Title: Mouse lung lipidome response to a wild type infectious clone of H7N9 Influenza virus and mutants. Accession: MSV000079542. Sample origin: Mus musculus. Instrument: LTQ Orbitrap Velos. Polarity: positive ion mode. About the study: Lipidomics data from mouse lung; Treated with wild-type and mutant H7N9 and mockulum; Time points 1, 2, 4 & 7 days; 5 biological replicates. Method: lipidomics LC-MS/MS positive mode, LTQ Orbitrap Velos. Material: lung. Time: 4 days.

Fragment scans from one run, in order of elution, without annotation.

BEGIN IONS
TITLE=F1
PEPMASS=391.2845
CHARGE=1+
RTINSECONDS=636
113.078 34
148.978 100
166.967 21
261.117 21
279.107 88
335.128 12
373.375 4
END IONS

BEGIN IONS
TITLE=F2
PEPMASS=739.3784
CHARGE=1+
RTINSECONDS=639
519.457 33
545.347 42
550.383 24
554.479 100
579.506 34
607.536 28
671.739 25
679.507 52
681.376 53
694.295 50
695.428 59
696.428 29
702.116 26
703.575 39
706.418 22
707.334 26
714.008 28
721.533 69
END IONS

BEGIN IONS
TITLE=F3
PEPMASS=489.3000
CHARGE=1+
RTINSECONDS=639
319.109 4
320.112 14
321.115 12
375.171 10
376.175 60
377.178 100
433.241 14
END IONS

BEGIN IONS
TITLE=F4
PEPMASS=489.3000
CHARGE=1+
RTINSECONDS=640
376.195 6
377.216 11
432.286 28
433.270 100
END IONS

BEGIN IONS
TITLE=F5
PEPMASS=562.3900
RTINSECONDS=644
432.349 20
441.021 8
457.452 10
461.295 13
481.156 17
487.342 100
489.298 16
499.473 42
502.393 16
516.438 9
517.291 91
518.481 11
520.214 18
527.055 12
530.757 12
544.244 83
545.341 41
552.863 13
END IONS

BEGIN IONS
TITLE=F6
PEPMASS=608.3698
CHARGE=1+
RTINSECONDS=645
268.105 18
467.386 45
483.386 23
507.145 51
510.484 20
520.896 24
527.343 33
530.447 17
532.136 23
533.525 30
534.243 19
545.305 36
552.328 42
553.266 48
563.527 50
590.480 100
591.408 95
598.309 28
END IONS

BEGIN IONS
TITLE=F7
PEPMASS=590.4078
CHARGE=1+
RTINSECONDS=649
403.167 33
468.175 16
471.303 17
485.304 31
489.194 20
490.198 20
503.314 28
509.381 31
527.430 54
530.484 35
533.230 56
534.264 28
545.443 84
546.424 23
549.319 30
572.491 100
573.409 71
575.441 19
END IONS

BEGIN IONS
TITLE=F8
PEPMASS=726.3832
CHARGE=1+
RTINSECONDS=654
447.227 15
532.438 13
541.422 39
610.418 14
623.323 19
628.518 37
645.529 25
663.754 20
666.271 38
668.362 18
685.268 19
688.371 20
690.116 28
694.374 15
703.118 24
708.389 100
718.135 14
724.281 16
END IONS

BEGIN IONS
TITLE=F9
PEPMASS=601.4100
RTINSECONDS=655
195.064 18
301.142 17
412.343 15
438.433 30
502.435 48
503.276 30
520.410 14
527.696 24
538.512 49
541.488 19
543.273 44
545.400 15
546.155 14
555.818 27
556.568 39
557.582 16
583.441 100
584.424 41
END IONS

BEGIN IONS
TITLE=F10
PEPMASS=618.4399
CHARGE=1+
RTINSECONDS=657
132.009 23
479.166 7
512.114 7
519.301 10
537.180 13
545.455 7
546.470 16
551.461 14
555.298 20
556.232 8
558.283 10
560.304 100
571.513 7
573.220 26
574.137 8
575.296 8
600.497 43
601.419 16
END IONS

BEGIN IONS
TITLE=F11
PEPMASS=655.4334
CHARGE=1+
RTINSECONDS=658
201.049 6
369.321 6
371.454 9
389.957 7
470.385 26
543.279 14
545.388 74
558.427 10
576.489 7
578.594 9
589.167 9
595.476 5
597.541 24
599.281 100
600.271 12
619.421 6
637.527 25
638.468 10
END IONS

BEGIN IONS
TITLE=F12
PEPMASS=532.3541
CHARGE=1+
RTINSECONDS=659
319.109 5
375.172 100
431.234 83
487.297 26
532.354 5
END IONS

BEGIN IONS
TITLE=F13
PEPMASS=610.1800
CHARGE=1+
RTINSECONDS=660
149.045 17
167.056 4
221.084 29
239.095 12
266.999 6
281.051 14
285.010 26
299.062 19
344.976 5
355.070 100
400.984 11
415.036 9
418.995 7
END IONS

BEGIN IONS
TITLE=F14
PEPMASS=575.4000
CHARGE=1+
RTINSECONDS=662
313.150 13
357.063 11
432.265 20
441.352 15
443.385 10
454.226 10
477.377 13
487.402 16
488.320 55
494.371 12
502.318 15
512.835 11
517.431 21
518.350 15
530.276 32
531.193 11
557.301 100
558.270 19
END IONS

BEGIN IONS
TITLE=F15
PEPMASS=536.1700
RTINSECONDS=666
149.045 47
167.055 10
221.084 11
223.063 10
239.094 5
281.051 84
299.062 100
326.965 5
341.018 12
344.976 13
359.028 14
377.178 5
415.036 61
434.243 11
435.246 4
490.307 6
491.307 5
503.107 9
END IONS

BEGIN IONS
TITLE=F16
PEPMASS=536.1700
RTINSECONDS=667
280.966 25
490.298 17
491.263 8
503.087 36
519.044 100
519.826 6
END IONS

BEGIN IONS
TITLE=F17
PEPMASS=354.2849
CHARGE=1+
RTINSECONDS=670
103.057 100
175.042 75
309.210 7
336.370 8
337.213 32
END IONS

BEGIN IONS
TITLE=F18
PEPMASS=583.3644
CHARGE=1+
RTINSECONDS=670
100.083 4
149.133 5
193.859 4
195.041 35
196.044 12
218.042 4
252.924 4
307.686 4
310.786 5
314.122 6
369.050 7
370.053 7
370.186 12
425.113 60
426.116 100
470.854 5
481.174 28
482.178 100
END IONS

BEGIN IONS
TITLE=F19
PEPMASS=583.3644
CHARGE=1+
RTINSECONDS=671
481.233 28
482.219 100
525.307 8
526.359 6
527.359 20
538.421 5
565.403 10
END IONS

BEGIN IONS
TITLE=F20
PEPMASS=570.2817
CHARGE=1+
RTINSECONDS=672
293.177 8
311.258 12
385.258 97
465.345 4
489.346 4
507.457 8
525.485 7
552.315 100
553.466 10
END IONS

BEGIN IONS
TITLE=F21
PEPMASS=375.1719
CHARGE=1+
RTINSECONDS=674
263.047 50
319.110 100
375.172 51
END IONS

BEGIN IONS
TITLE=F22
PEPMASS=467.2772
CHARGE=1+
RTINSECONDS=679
338.134 21
369.377 12
382.864 11
386.032 8
389.213 8
391.334 12
402.827 7
404.292 19
407.128 11
407.788 8
409.039 7
421.374 12
422.366 49
423.688 9
425.781 10
431.377 10
449.308 100
450.365 38
END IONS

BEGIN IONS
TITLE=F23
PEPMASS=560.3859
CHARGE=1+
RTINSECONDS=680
276.209 11
362.424 10
381.203 8
395.066 11
435.771 12
479.245 20
485.311 28
487.357 41
497.390 11
500.332 17
501.505 24
502.495 24
504.343 15
509.961 42
513.679 33
515.403 100
542.392 74
543.251 18
END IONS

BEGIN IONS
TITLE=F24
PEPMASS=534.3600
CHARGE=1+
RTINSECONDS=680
375.172 14
376.175 74
377.178 100
432.238 48
433.240 98
488.300 5
489.303 42
534.362 7
END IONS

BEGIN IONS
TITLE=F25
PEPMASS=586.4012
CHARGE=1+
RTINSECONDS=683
287.276 6
362.349 14
410.256 5
423.435 7
431.404 10
463.300 5
465.368 7
467.462 5
487.412 100
505.362 10
523.399 22
526.092 21
526.971 5
530.749 6
541.335 21
545.266 9
568.552 33
569.508 53
END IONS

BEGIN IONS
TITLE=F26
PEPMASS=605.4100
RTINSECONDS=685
546.406 19
547.358 100
587.291 5
END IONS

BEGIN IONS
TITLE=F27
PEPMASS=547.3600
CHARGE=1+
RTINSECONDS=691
288.291 4
361.354 7
362.352 41
421.420 5
422.371 7
442.389 11
484.185 4
487.305 15
488.390 13
489.417 7
491.322 5
500.603 4
502.139 100
503.272 8
515.306 8
529.370 68
530.368 9
538.532 9
END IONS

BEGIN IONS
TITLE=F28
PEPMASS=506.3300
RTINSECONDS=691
113.061 4
123.081 5
312.257 4
320.113 11
321.116 8
375.169 9
376.175 69
377.178 100
387.173 9
432.239 11
433.240 49
489.302 8
END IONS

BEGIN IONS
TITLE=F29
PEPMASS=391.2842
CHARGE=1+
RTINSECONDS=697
113.080 29
148.967 95
167.023 20
261.061 21
279.142 100
335.110 5
346.265 5
END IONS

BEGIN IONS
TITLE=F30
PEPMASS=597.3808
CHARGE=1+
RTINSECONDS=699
283.244 19
356.244 16
369.238 14
417.249 15
426.323 16
499.396 14
505.224 17
515.023 14
520.241 16
523.224 14
524.339 24
534.436 17
539.398 15
552.298 60
553.071 14
561.859 20
579.614 100
580.450 26
END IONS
